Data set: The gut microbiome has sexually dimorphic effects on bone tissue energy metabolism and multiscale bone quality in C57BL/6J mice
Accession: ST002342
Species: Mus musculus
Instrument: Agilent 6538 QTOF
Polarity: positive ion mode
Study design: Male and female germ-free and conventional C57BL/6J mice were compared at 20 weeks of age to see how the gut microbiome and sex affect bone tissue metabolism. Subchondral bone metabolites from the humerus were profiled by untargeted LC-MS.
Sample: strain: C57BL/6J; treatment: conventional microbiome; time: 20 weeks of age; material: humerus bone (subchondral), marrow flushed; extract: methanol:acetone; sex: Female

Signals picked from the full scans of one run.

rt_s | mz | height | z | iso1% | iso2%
403 | 278.074 | 4.4e3 | - | - | -
405 | 405.248 | 5.0e3 | - | - | -
408 | 115.960 | 6.2e3 | - | - | -
408 | 137.962 | 6.1e3 | - | - | -
408 | 122.903 | 4.0e3 | - | - | -
408 | 174.143 | 2.9e3 | - | - | -
409 | 128.960 | 4.8e3 | - | - | -
409 | 113.935 | 4.6e3 | - | - | -
409 | 148.110 | 3.9e3 | - | - | -
410 | 427.321 | 5.5e3 | 2 | 55 | -
412 | 118.120 | 6.6e3 | - | - | -
412 | 114.955 | 6.4e3 | - | - | -
413 | 172.938 | 4.5e3 | - | - | -
413 | 139.117 | 3.0e3 | - | - | -
413 | 107.965 | 2.6e3 | - | - | -
413 | 110.941 | 2.6e3 | - | - | -
414 | 203.145 | 3.7e3 | - | - | -
416 | 570.346 | 4.1e3 | - | - | -
416 | 291.644 | 3.6e3 | - | - | -
417 | 240.095 | 7.1e3 | - | - | -
417 | 548.362 | 4.4e3 | - | - | -
417 | 139.104 | 4.2e3 | - | - | -
417 | 217.103 | 3.8e3 | - | - | -
418 | 704.566 | 5.6e3 | - | - | -
418 | 217.097 | 4.0e3 | - | - | -
418 | 124.994 | 3.4e3 | - | - | -
418 | 124.160 | 3.0e3 | - | - | -
420 | 314.027 | 6.0e3 | - | - | -
420 | 542.319 | 6.0e3 | - | - | -
421 | 296.050 | 7.6e3 | - | - | -
421 | 162.943 | 6.7e3 | - | - | -
421 | 140.540 | 6.4e3 | - | - | -
421 | 478.320 | 6.4e3 | - | - | -
421 | 280.073 | 4.6e3 | - | - | -
421 | 117.957 | 2.9e3 | - | - | -
423 | 112.987 | 7.4e3 | - | - | -
423 | 295.188 | 7.1e3 | - | - | -
423 | 259.652 | 7.0e3 | - | - | -
423 | 258.638 | 6.6e3 | - | - | -
423 | 296.618 | 6.4e3 | - | - | -
424 | 141.953 | 4.6e3 | - | - | -
424 | 194.854 | 2.6e3 | - | - | -
427 | 217.103 | 4.4e3 | - | - | -
427 | 133.964 | 4.0e3 | - | - | -
431 | 152.115 | 5.3e3 | - | - | -
431 | 154.129 | 3.9e3 | - | - | -
432 | 220.100 | 6.0e3 | - | - | -
432 | 220.854 | 4.0e3 | - | - | -
433 | 198.121 | 3.6e3 | - | - | -
435 | 221.874 | 3.7e3 | - | - | -
435 | 124.183 | 1.6e3 | - | - | -
436 | 115.956 | 6.1e3 | - | - | -
436 | 206.880 | 4.7e3 | - | - | -
436 | 122.903 | 2.3e3 | - | - | -
436 | 116.928 | 2.2e3 | - | - | -
439 | 120.964 | 4.5e3 | - | - | -
439 | 116.069 | 3.5e3 | - | - | -
440 | 648.352 | 6.4e3 | 2 | 70 | -
440 | 180.880 | 3.1e3 | - | - | -
440 | 426.818 | 2.6e3 | - | - | -
440 | 222.854 | 2.3e3 | - | - | -
440 | 121.086 | 2.3e3 | - | - | -
440 | 124.241 | 1.6e3 | - | - | -
442 | 308.841 | 4.6e3 | - | - | -
442 | 131.959 | 2.4e3 | - | - | -
442 | 282.844 | 2.3e3 | - | - | -
443 | 198.934 | 6.6e3 | - | - | -
443 | 292.869 | 5.5e3 | - | - | -
443 | 139.100 | 4.7e3 | - | - | -
443 | 422.825 | 4.0e3 | - | - | -
443 | 344.868 | 3.2e3 | - | - | -
443 | 214.136 | 2.3e3 | - | - | -
444 | 144.923 | 7.1e3 | - | - | -
444 | 101.990 | 3.7e3 | - | - | -
444 | 104.954 | 2.3e3 | - | - | -
444 | 117.957 | 2.2e3 | - | - | -
444 | 141.933 | 2.0e3 | - | - | -
444 | 102.007 | 1.8e3 | - | - | -
446 | 162.123 | 3.5e3 | - | - | -
447 | 206.885 | 4.3e3 | - | - | -
447 | 100.928 | 3.3e3 | - | - | -
447 | 438.799 | 2.4e3 | - | - | -
448 | 218.905 | 4.4e3 | - | - | -
448 | 422.832 | 3.7e3 | - | - | -
448 | 324.886 | 2.6e3 | - | - | -
448 | 124.163 | 2.3e3 | - | - | -
450 | 116.947 | 2.4e3 | - | - | -
450 | 152.888 | 2.3e3 | - | - | -
451 | 670.365 | 4.5e3 | 2 | 54 | -
451 | 232.886 | 3.9e3 | - | - | -
451 | 334.841 | 3.5e3 | - | - | -
451 | 248.893 | 3.0e3 | - | - | -
452 | 282.902 | 4.7e3 | - | - | -
452 | 113.935 | 4.3e3 | - | - | -
452 | 214.976 | 1.9e3 | - | - | -
452 | 246.857 | 1.6e3 | - | - | -
454 | 156.074 | 7.0e3 | - | - | -
454 | 205.905 | 7.0e3 | - | - | -
454 | 448.829 | 2.7e3 | - | - | -
455 | 396.827 | 3.0e3 | - | - | -
457 | 105.940 | 3.5e3 | - | - | -
457 | 288.918 | 2.3e3 | - | - | -
458 | 115.956 | 6.3e3 | - | - | -
458 | 256.902 | 4.5e3 | - | - | -
458 | 139.117 | 2.7e3 | - | - | -
458 | 111.073 | 2.5e3 | - | - | -
458 | 272.873 | 2.3e3 | - | - | -
459 | 144.927 | 6.4e3 | - | - | -
459 | 192.908 | 3.6e3 | - | - | -
461 | 130.084 | 6.1e3 | - | - | -
462 | 292.869 | 5.4e3 | - | - | -
462 | 170.923 | 3.3e3 | - | - | -
462 | 141.933 | 2.3e3 | - | - | -
462 | 124.175 | 1.9e3 | - | - | -
463 | 144.990 | 3.0e3 | - | - | -
463 | 149.935 | 2.5e3 | - | - | -
463 | 692.378 | 2.5e3 | - | - | -
463 | 323.221 | 2.3e3 | - | - | -
465 | 115.975 | 5.5e3 | - | - | -
465 | 111.940 | 5.0e3 | - | - | -
465 | 422.825 | 3.3e3 | - | - | -
465 | 241.125 | 3.1e3 | - | - | -
465 | 201.883 | 2.4e3 | - | - | -
466 | 120.968 | 5.0e3 | - | - | -
466 | 100.928 | 3.4e3 | - | - | -
466 | 166.128 | 3.2e3 | - | - | -
466 | 206.880 | 2.9e3 | - | - | -
467 | 184.878 | 3.0e3 | - | - | -
467 | 170.087 | 2.8e3 | - | - | -
469 | 109.073 | 5.9e3 | - | - | -
469 | 282.897 | 3.3e3 | - | - | -
469 | 371.259 | 2.1e3 | - | - | -
470 | 160.921 | 1.9e3 | - | - | -
472 | 217.097 | 4.5e3 | - | - | -
472 | 215.921 | 3.0e3 | - | - | -
473 | 102.923 | 5.5e3 | - | - | -
473 | 335.860 | 3.2e3 | - | - | -
476 | 111.943 | 5.3e3 | - | - | -
476 | 322.946 | 3.1e3 | - | - | -
476 | 116.970 | 1.7e3 | - | - | -
477 | 215.915 | 3.1e3 | - | - | -
477 | 141.933 | 2.4e3 | - | - | -
477 | 107.965 | 2.3e3 | - | - | -
480 | 115.960 | 5.2e3 | - | - | -
480 | 234.880 | 2.1e3 | - | - | -
481 | 144.923 | 5.7e3 | - | - | -
481 | 422.832 | 3.0e3 | - | - | -
481 | 186.898 | 1.8e3 | - | - | -
482 | 141.953 | 4.8e3 | - | - | -
482 | 220.860 | 3.2e3 | - | - | -
485 | 282.897 | 3.2e3 | - | - | -
485 | 124.986 | 2.9e3 | - | - | -
485 | 334.841 | 2.5e3 | - | - | -
485 | 323.221 | 1.8e3 | - | - | -
487 | 115.956 | 5.5e3 | - | - | -
487 | 292.875 | 4.6e3 | - | - | -
487 | 139.104 | 2.4e3 | - | - | -
487 | 283.874 | 1.7e3 | - | - | -
488 | 147.108 | 3.4e3 | - | - | -
489 | 116.928 | 2.2e3 | - | - | -
491 | 107.947 | 5.2e3 | - | - | -
491 | 246.857 | 1.7e3 | - | - | -
492 | 141.957 | 4.9e3 | - | - | -
492 | 102.940 | 3.4e3 | - | - | -
492 | 110.974 | 2.7e3 | - | - | -
492 | 176.889 | 2.2e3 | - | - | -
492 | 288.918 | 1.9e3 | - | - | -
492 | 124.183 | 1.3e3 | - | - | -
493 | 120.964 | 5.6e3 | - | - | -
493 | 115.960 | 5.4e3 | - | - | -
493 | 282.902 | 3.0e3 | - | - | -
495 | 120.968 | 5.6e3 | - | - | -
495 | 113.939 | 3.4e3 | - | - | -
495 | 214.136 | 2.0e3 | - | - | -
496 | 128.960 | 3.2e3 | - | - | -
496 | 107.965 | 2.3e3 | - | - | -
496 | 104.954 | 1.9e3 | - | - | -
497 | 282.897 | 3.5e3 | - | - | -
497 | 257.242 | 1.7e3 | - | - | -
497 | 350.887 | 1.7e3 | - | - | -
499 | 111.943 | 4.3e3 | - | - | -
499 | 215.915 | 3.0e3 | - | - | -
500 | 422.825 | 2.5e3 | - | - | -
502 | 126.997 | 2.2e3 | - | - | -
502 | 136.976 | 2.0e3 | - | - | -
502 | 130.155 | 1.9e3 | - | - | -
502 | 116.951 | 1.5e3 | - | - | -
503 | 115.956 | 5.5e3 | - | - | -
503 | 166.128 | 2.8e3 | - | - | -
503 | 125.960 | 1.7e3 | - | - | -
503 | 234.880 | 1.4e3 | - | - | -
504 | 217.103 | 4.0e3 | - | - | -
506 | 124.163 | 1.9e3 | - | - | -
506 | 422.832 | 1.8e3 | - | - | -
506 | 282.856 | 1.8e3 | - | - | -
507 | 292.869 | 3.9e3 | - | - | -
507 | 527.951 | 3.0e3 | - | - | -
507 | 124.986 | 2.5e3 | - | - | -
507 | 190.846 | 2.3e3 | - | - | -
507 | 139.121 | 1.8e3 | - | - | -
507 | 370.831 | 1.5e3 | - | - | -
507 | 215.119 | 1.4e3 | - | - | -
508 | 108.957 | 5.1e3 | - | - | -
508 | 323.221 | 1.7e3 | - | - | -
510 | 324.886 | 2.2e3 | - | - | -
510 | 123.007 | 2.0e3 | - | - | -
510 | 192.864 | 1.9e3 | - | - | -
511 | 126.961 | 6.3e3 | - | - | -
511 | 124.160 | 1.9e3 | - | - | -
512 | 197.886 | 2.8e3 | - | - | -
514 | 129.917 | 1.9e3 | - | - | -
515 | 120.964 | 5.1e3 | - | - | -
517 | 141.953 | 5.6e3 | - | - | -
517 | 144.927 | 4.4e3 | - | - | -
517 | 234.843 | 1.9e3 | - | - | -
517 | 121.086 | 1.9e3 | - | - | -
518 | 184.883 | 4.7e3 | - | - | -
518 | 120.907 | 2.5e3 | - | - | -
518 | 100.984 | 2.4e3 | - | - | -
518 | 226.152 | 1.8e3 | - | - | -
519 | 217.097 | 4.4e3 | - | - | -
519 | 174.143 | 3.2e3 | - | - | -
519 | 120.949 | 2.0e3 | - | - | -
519 | 128.956 | 2.0e3 | - | - | -
521 | 192.908 | 2.4e3 | - | - | -
522 | 261.128 | 4.7e3 | - | - | -
523 | 128.960 | 2.3e3 | - | - | -
523 | 147.108 | 1.7e3 | - | - | -
525 | 214.136 | 2.5e3 | - | - | -
526 | 193.923 | 4.4e3 | - | - | -
527 | 282.897 | 2.6e3 | - | - | -
527 | 193.972 | 2.3e3 | - | - | -
527 | 126.997 | 1.7e3 | - | - | -
529 | 111.943 | 4.2e3 | - | - | -
530 | 112.954 | 5.2e3 | - | - | -
530 | 344.868 | 1.8e3 | - | - | -
530 | 288.865 | 1.8e3 | - | - | -
530 | 112.987 | 1.6e3 | - | - | -
532 | 278.834 | 3.2e3 | - | - | -
532 | 113.939 | 2.4e3 | - | - | -
532 | 192.864 | 2.0e3 | - | - | -
533 | 190.846 | 2.2e3 | - | - | -
533 | 109.987 | 2.0e3 | - | - | -
533 | 413.261 | 1.7e3 | - | - | -
533 | 129.917 | 1.7e3 | - | - | -
534 | 217.097 | 3.3e3 | - | - | -
534 | 214.859 | 3.0e3 | - | - | -
534 | 139.100 | 2.5e3 | - | - | -
534 | 193.967 | 2.0e3 | - | - | -
534 | 124.163 | 2.0e3 | - | - | -
534 | 226.896 | 2.0e3 | - | - | -
534 | 120.949 | 1.8e3 | - | - | -
534 | 288.918 | 1.5e3 | - | - | -
536 | 197.886 | 2.6e3 | - | - | -
537 | 197.891 | 2.5e3 | - | - | -
538 | 193.923 | 4.2e3 | - | - | -
540 | 295.147 | 1.7e3 | - | - | -
542 | 304.832 | 3.8e3 | - | - | -
544 | 217.103 | 4.0e3 | - | - | -
544 | 110.941 | 3.7e3 | - | - | -
544 | 334.841 | 1.7e3 | - | - | -
544 | 120.078 | 1.4e3 | - | - | -
545 | 320.806 | 1.9e3 | - | - | -
545 | 124.160 | 1.7e3 | - | - | -
546 | 246.857 | 1.6e3 | - | - | -
548 | 193.928 | 4.5e3 | - | - | -
548 | 252.832 | 2.3e3 | - | - | -
548 | 130.084 | 2.2e3 | - | - | -
548 | 305.154 | 1.7e3 | - | - | -
548 | 386.859 | 1.6e3 | - | - | -
548 | 344.868 | 1.6e3 | - | - | -
549 | 240.883 | 1.8e3 | - | - | -
549 | 1559.909 | 1.5e3 | - | - | -
551 | 193.923 | 4.9e3 | - | - | -
551 | 139.104 | 2.1e3 | - | - | -
551 | 110.970 | 1.9e3 | - | - | -
551 | 170.923 | 1.4e3 | - | - | -
552 | 138.932 | 2.1e3 | - | - | -
552 | 176.889 | 1.9e3 | - | - | -
552 | 102.053 | 1.7e3 | - | - | -
553 | 111.940 | 4.2e3 | - | - | -
553 | 221.015 | 3.9e3 | - | - | -
555 | 135.919 | 5.8e3 | - | - | -
555 | 112.987 | 3.9e3 | - | - | -
555 | 342.058 | 2.8e3 | - | - | -
555 | 144.990 | 2.5e3 | - | - | -
556 | 184.070 | 5.7e3 | - | - | -
556 | 124.998 | 3.5e3 | - | - | -
557 | 113.935 | 2.4e3 | - | - | -
559 | 184.883 | 4.2e3 | - | - | -
559 | 292.869 | 3.2e3 | - | - | -
559 | 109.073 | 2.3e3 | - | - | -
559 | 252.832 | 1.9e3 | - | - | -
559 | 370.824 | 1.5e3 | - | - | -
559 | 130.155 | 1.4e3 | - | - | -
561 | 123.962 | 5.6e3 | - | - | -
561 | 126.961 | 5.0e3 | - | - | -
561 | 110.974 | 2.1e3 | - | - | -
563 | 137.106 | 6.0e3 | - | - | -
563 | 107.965 | 2.2e3 | - | - | -
563 | 139.117 | 1.6e3 | - | - | -
564 | 217.097 | 3.6e3 | - | - | -
564 | 192.859 | 1.8e3 | - | - | -
564 | 324.886 | 1.6e3 | - | - | -
564 | 323.221 | 1.3e3 | - | - | -
566 | 335.860 | 2.2e3 | - | - | -
566 | 370.831 | 1.9e3 | - | - | -
566 | 198.934 | 1.8e3 | - | - | -
567 | 334.841 | 1.7e3 | - | - | -
568 | 310.800 | 2.5e3 | - | - | -
568 | 197.876 | 2.1e3 | - | - | -
568 | 201.883 | 2.0e3 | - | - | -
570 | 102.127 | 3.6e3 | - | - | -
570 | 192.883 | 2.5e3 | - | - | -
571 | 226.896 | 1.6e3 | - | - | -
572 | 190.846 | 2.6e3 | - | - | -
572 | 215.119 | 1.9e3 | - | - | -
574 | 288.824 | 2.1e3 | - | - | -
574 | 120.922 | 2.0e3 | - | - | -
575 | 217.103 | 4.2e3 | - | - | -
576 | 126.961 | 4.4e3 | - | - | -
576 | 100.928 | 2.5e3 | - | - | -
576 | 283.874 | 2.4e3 | - | - | -
576 | 282.856 | 2.3e3 | - | - | -
578 | 278.828 | 2.9e3 | - | - | -
578 | 192.864 | 2.7e3 | - | - | -
578 | 120.952 | 2.4e3 | - | - | -
578 | 288.865 | 2.2e3 | - | - | -
578 | 175.118 | 1.8e3 | - | - | -
578 | 102.007 | 1.4e3 | - | - | -
581 | 217.097 | 3.6e3 | - | - | -
581 | 234.843 | 2.9e3 | - | - | -
581 | 195.963 | 2.4e3 | - | - | -
581 | 206.880 | 1.6e3 | - | - | -
583 | 413.261 | 2.0e3 | - | - | -
583 | 166.128 | 1.7e3 | - | - | -
583 | 162.894 | 1.5e3 | - | - | -
585 | 140.919 | 6.9e3 | - | - | -
585 | 252.832 | 3.0e3 | - | - | -
585 | 292.875 | 2.1e3 | - | - | -
585 | 305.148 | 1.8e3 | - | - | -
587 | 266.886 | 3.9e3 | - | - | -
587 | 278.834 | 3.1e3 | - | - | -
587 | 193.967 | 2.6e3 | - | - | -
587 | 240.883 | 2.1e3 | - | - | -
587 | 193.991 | 1.8e3 | - | - | -
587 | 144.990 | 1.7e3 | - | - | -
589 | 241.877 | 1.7e3 | - | - | -
589 | 164.925 | 1.7e3 | - | - | -
590 | 250.873 | 1.8e3 | - | - | -
591 | 175.915 | 5.9e3 | - | - | -
591 | 295.147 | 2.2e3 | - | - | -
591 | 292.869 | 2.1e3 | - | - | -
591 | 324.836 | 1.5e3 | - | - | -
593 | 161.977 | 5.0e3 | - | - | -
593 | 206.370 | 2.2e3 | - | - | -
594 | 138.932 | 1.9e3 | - | - | -
597 | 116.917 | 3.0e3 | - | - | -
597 | 248.893 | 1.9e3 | - | - | -
597 | 192.864 | 1.7e3 | - | - | -
597 | 288.824 | 1.5e3 | - | - | -
597 | 100.939 | 1.5e3 | - | - | -
601 | 130.155 | 1.4e3 | - | - | -
601 | 120.078 | 1.3e3 | - | - | -
604 | 115.956 | 3.7e3 | - | - | -
604 | 197.910 | 1.5e3 | - | - | -
605 | 134.891 | 7.4e3 | - | - | -
605 | 370.831 | 2.4e3 | - | - | -
606 | 114.955 | 3.5e3 | - | - | -
606 | 370.824 | 2.8e3 | - | - | -
606 | 176.889 | 1.8e3 | - | - | -
606 | 288.824 | 1.7e3 | - | - | -
608 | 134.093 | 2.3e3 | - | - | -
608 | 323.221 | 1.5e3 | - | - | -
609 | 193.928 | 5.0e3 | - | - | -
609 | 193.972 | 2.1e3 | - | - | -
611 | 310.794 | 2.3e3 | - | - | -
612 | 121.086 | 1.9e3 | - | - | -
612 | 292.869 | 1.8e3 | - | - | -
612 | 218.905 | 1.4e3 | - | - | -
613 | 194.879 | 4.3e3 | - | - | -
613 | 129.917 | 2.9e3 | - | - | -
613 | 324.886 | 1.2e3 | - | - | -
615 | 226.896 | 2.0e3 | - | - | -
615 | 138.932 | 1.8e3 | - | - | -
615 | 226.152 | 1.7e3 | - | - | -
616 | 192.864 | 2.0e3 | - | - | -
617 | 186.879 | 2.3e3 | - | - | -
617 | 195.880 | 1.5e3 | - | - | -
620 | 217.097 | 4.5e3 | - | - | -
620 | 174.143 | 2.9e3 | - | - | -
620 | 215.119 | 1.9e3 | - | - | -
621 | 193.923 | 4.5e3 | - | - | -
621 | 102.123 | 2.0e3 | - | - | -
621 | 107.965 | 2.0e3 | - | - | -
623 | 113.935 | 2.1e3 | - | - | -
623 | 320.806 | 1.8e3 | - | - | -
624 | 148.906 | 2.3e3 | - | - | -
624 | 124.163 | 1.2e3 | - | - | -
625 | 120.922 | 1.9e3 | - | - | -
